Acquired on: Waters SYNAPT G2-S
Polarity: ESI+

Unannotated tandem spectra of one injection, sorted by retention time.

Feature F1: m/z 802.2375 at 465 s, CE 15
119.9639   1000
154.0826   87
162.8961   115
176.8714   97
370.1183   90
431.7856   108
506.1024   115
740.2635   105
760.9658   179
774.4849   151

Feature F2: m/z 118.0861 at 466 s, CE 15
106.0786   250
109.8995   237
110.9084   250
111.8865   250
118.0847   1000

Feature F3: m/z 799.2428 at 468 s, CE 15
114.8942   807
225.1433   1000
251.1448   936
294.2584   823
317.0968   597
330.1274   613
408.7629   952
558.4771   709
596.7682   791
706.2839   693

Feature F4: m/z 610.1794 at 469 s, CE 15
176.8785   322
266.9994   648
281.0498   431
282.0499   566
283.0498   439
285.0117   475
355.0636   700
355.0706   1000
356.0662   438
529.8813   390

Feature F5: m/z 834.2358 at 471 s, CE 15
147.0646   284
207.0336   302
221.0852   447
266.9955   354
281.0507   873
282.0517   351
341.0157   543
355.0690   1000
356.0692   564
357.0667   248

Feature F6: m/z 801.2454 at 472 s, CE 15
237.0431   633
260.8424   684
292.3028   785
373.1108   684
408.9020   709
564.5403   671
569.7834   658
644.2752   722
645.4504   785
773.6490   1000

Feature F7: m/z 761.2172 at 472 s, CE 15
207.0318   307
223.0828   261
281.0515   1000
282.0515   502
283.0472   220
284.0498   302
341.0184   388
342.0180   361
343.0153   191
761.2156   266

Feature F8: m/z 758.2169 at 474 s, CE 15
147.0654   295
207.0311   175
221.0847   156
281.0506   1000
282.0508   309
326.9640   142
341.0160   473
342.0182   131
415.0336   224
429.0864   170

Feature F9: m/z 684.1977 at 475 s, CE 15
221.0795   230
221.0858   380
266.9986   366
281.0494   265
299.2557   306
341.0158   1000
342.0197   198
343.0122   260
355.0679   364
429.0870   521

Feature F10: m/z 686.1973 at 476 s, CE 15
147.0656   402
207.0326   314
222.0840   226
266.9972   262
341.0179   1000
342.0085   290
342.0174   317
343.0105   298
430.0866   277
431.0801   282

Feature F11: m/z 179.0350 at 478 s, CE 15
109.0775   667
120.9865   722
122.9807   852
133.0564   685
146.0795   382
149.1076   333
151.1209   1000
163.0571   981
164.0378   333
165.1375   833

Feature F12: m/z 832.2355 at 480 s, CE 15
221.0847   322
266.9987   236
281.0504   659
282.0478   148
326.9628   101
341.0175   186
355.0678   1000
356.0685   332
415.0334   171
832.2289   180

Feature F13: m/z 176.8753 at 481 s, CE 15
103.9548   333
107.0517   509
107.0717   368
108.0797   421
118.0422   368
120.9810   1000
122.9787   790
131.0853   333
136.0751   474
149.0689   386

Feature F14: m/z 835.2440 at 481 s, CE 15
208.0322   371
221.0840   620
267.0010   689
281.0520   341
282.0493   620
283.0466   525
355.0694   980
356.0671   610
357.0637   1000
357.0736   356

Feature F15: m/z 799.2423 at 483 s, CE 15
278.7708   446
338.3457   1000
356.7285   675
365.2459   510
368.8032   471
386.7917   592
536.6641   522
538.7705   573
570.1042   510
666.4841   586

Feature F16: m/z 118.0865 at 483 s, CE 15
101.3830   505
113.2860   162
116.2593   314
118.0854   1000

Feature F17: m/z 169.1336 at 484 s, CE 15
126.1825   1000
128.0626   667
128.2680   424
142.0546   636
153.1426   454

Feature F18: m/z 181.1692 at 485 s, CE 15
102.9726   654
124.0228   460
125.0803   580
146.0570   320
147.0452   520
149.1083   660
165.1432   520
166.1481   1000
170.2204   460
181.1670   620

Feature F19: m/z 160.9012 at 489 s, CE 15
102.0896   593
105.9538   315
123.0446   352
127.1319   457
131.0748   685
136.1112   685
141.1257   1000

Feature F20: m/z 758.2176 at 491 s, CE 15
147.0659   280
207.0315   179
221.0844   298
281.0506   1000
282.0515   304
283.0486   185
341.0169   531
342.0180   162
415.0349   240
758.2124   195

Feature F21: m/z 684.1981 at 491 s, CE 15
147.0657   222
207.0310   174
221.0845   500
266.9999   291
281.0498   228
341.0172   1000
342.0180   168
355.0667   291
429.0879   400
684.1916   242

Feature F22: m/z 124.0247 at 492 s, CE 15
109.0727   1000

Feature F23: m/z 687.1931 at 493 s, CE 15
207.0319   876
221.0833   841
283.0477   436
341.0128   729
342.0106   392
342.0182   1000
343.0118   961
345.0168   456
431.0793   601
432.0847   660

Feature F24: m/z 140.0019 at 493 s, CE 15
115.0552   950
124.0968   1000

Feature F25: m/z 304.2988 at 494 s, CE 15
113.0330   170
145.0754   235
189.0415   291
203.1358   199
212.2331   274
212.2383   1000
213.2388   721
214.2460   193
230.7393   379
304.2972   522

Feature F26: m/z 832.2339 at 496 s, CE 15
147.0658   162
207.0321   220
221.0829   349
266.9973   220
281.0496   664
341.0155   263
355.0680   1000
356.0694   326
357.0641   194
832.2398   285

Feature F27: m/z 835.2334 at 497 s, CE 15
207.0332   333
221.0867   490
268.9981   330
281.0508   933
282.0493   273
283.0508   483
355.0710   938
356.0659   528
357.0595   242
357.0677   1000

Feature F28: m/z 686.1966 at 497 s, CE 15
147.0682   424
221.0864   355
266.9997   378
341.0199   354
342.0127   438
342.0221   791
343.0093   509
344.0074   354
355.0666   451
430.0851   1000

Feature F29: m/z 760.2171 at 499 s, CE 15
147.0644   350
207.0316   316
221.0837   441
267.0000   257
281.0499   1000
282.0505   555
283.0527   227
341.0164   418
342.0175   225
343.0142   294

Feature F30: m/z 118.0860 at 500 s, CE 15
106.8899   312
118.0879   1000

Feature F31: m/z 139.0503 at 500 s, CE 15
121.0423   1000
122.0409   231
122.0985   275
123.0657   264

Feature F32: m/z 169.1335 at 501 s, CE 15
110.0828   348
117.0660   538
136.9701   652
150.0363   761
152.0616   304
153.1060   326
156.0951   1000

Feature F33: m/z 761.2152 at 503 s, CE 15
147.0668   310
281.0514   1000
282.0507   553
283.0445   259
283.0509   254
341.0154   257
342.0182   185
343.0159   457
344.0171   188
431.0844   218

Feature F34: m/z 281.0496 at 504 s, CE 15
134.0976   521
149.9999   338
179.1174   363
198.9181   337
204.9989   338
220.1014   376
250.9665   1000
266.9989   604
267.0060   453
268.9772   688

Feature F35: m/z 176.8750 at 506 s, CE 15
107.0593   306
109.0773   516
119.0841   516
120.0788   383
122.0603   416
122.0851   839
147.0665   677
148.0858   564
161.0956   516
166.1480   1000

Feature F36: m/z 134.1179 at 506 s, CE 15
117.1024   1000

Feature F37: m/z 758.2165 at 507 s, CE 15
147.0661   291
207.0321   275
221.0842   353
281.0502   1000
282.0496   356
341.0168   598
342.0169   199
355.0691   246
415.0343   235
429.0874   198

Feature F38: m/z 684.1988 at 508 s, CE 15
207.0315   355
266.9983   266
341.0162   1000
342.0154   268
343.0132   232
355.0698   434
429.0816   222
429.0909   331
430.0856   224
684.2025   231

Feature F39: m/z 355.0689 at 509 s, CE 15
135.1170   568
170.9160   557
223.1454   568
266.9958   1000
267.9941   739
268.0022   553
272.2147   624
324.9866   947
326.9615   523
341.0144   668

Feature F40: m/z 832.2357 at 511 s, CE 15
147.0662   219
207.0317   228
221.0841   393
266.9989   299
281.0504   722
282.0500   208
326.9649   149
341.0168   268
355.0696   1000
356.0690   287

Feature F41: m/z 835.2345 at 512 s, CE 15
147.0651   290
221.0836   698
266.9973   478
281.0495   1000
282.0499   768
341.0162   340
355.0691   910
356.0707   548
357.0654   808
835.2368   429

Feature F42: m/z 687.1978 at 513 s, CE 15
207.0362   321
221.0830   597
223.0831   372
283.0517   312
341.0177   504
342.0129   398
343.0165   1000
355.0665   534
431.0822   631
687.2013   388

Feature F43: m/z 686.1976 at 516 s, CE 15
207.0321   419
221.0858   403
281.0506   350
341.0184   1000
342.0140   423
343.0176   369
356.0669   321
429.0858   271
431.0824   298
686.2011   288

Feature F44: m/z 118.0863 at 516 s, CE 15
100.0747   393
118.0826   536
118.0881   1000

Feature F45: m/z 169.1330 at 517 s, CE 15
104.9480   215
106.0374   308
128.0627   256
136.0193   231
150.0388   1000
156.0573   431
169.1362   428

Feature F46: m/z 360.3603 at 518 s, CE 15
149.0240   219
191.1092   228
196.1372   186
261.2043   291
268.2985   701
269.2995   175
301.1575   156
325.9866   164
343.2066   186
360.3605   1000

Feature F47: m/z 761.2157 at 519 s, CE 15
221.0844   394
223.0829   297
281.0515   1000
282.0453   358
282.0545   308
283.0470   933
341.0163   388
342.0238   222
343.0172   363
761.2076   228

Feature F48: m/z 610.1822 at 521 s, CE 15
130.8949   152
149.0447   108
221.0849   408
267.0006   433
281.0438   124
281.0525   199
282.0490   115
355.0668   1000
356.0733   223
400.9819   139

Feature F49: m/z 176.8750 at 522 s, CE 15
108.0799   392
134.1025   420
136.0194   420
136.0984   420
138.1133   480
138.9483   560
140.0577   300
160.0772   1000
165.0743   820
165.1395   840

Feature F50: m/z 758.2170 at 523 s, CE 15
147.0665   265
207.0330   269
221.0826   280
281.0504   1000
282.0497   230
341.0165   494
415.0343   154
429.0854   138
503.1041   143
758.2145   206

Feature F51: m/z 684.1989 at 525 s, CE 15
147.0672   167
207.0319   238
221.0835   394
266.9988   251
281.0522   216
341.0158   1000
342.0165   499
355.0682   368
429.0859   411
430.0863   230

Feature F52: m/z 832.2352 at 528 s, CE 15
147.0656   162
207.0315   161
221.0833   401
266.9976   290
281.0496   720
341.0165   270
355.0688   1000
356.0682   280
357.0680   169
832.2333   171

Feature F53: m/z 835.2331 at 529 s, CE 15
147.0645   361
221.0842   796
223.0798   345
281.0491   779
282.0515   474
341.0174   377
342.0149   334
355.0676   742
356.0670   413
357.0667   1000

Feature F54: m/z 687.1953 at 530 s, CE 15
147.0659   868
207.0301   680
341.0155   940
342.0162   958
343.0127   1000
357.0694   811
431.0897   829
432.0869   613
579.9879   984
687.1928   738

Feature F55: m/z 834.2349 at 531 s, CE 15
221.0844   555
222.0859   241
266.9967   324
281.0509   1000
282.0508   399
283.0513   242
355.0618   243
355.0695   904
356.0692   853
357.0623   255

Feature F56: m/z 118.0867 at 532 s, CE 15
115.0567   1000

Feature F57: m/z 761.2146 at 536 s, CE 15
149.0444   206
207.0334   278
221.0849   396
281.0499   1000
282.0517   488
283.0488   861
328.9602   274
342.0150   238
343.0147   547
761.2181   214

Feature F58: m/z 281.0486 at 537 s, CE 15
121.0880   160
123.8668   1000
138.0793   166
178.9639   196
198.9179   302
217.1383   187
222.9388   190
234.1479   157
248.9835   178
250.9605   190

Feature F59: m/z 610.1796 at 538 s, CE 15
147.0657   271
221.0815   375
266.9980   1000
281.0466   283
281.0540   384
355.0648   579
355.0736   223
356.0677   266
357.0702   229
400.9777   257

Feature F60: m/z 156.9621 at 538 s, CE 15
110.0702   800
127.0528   422
129.0667   1000
139.9864   333
140.0463   729
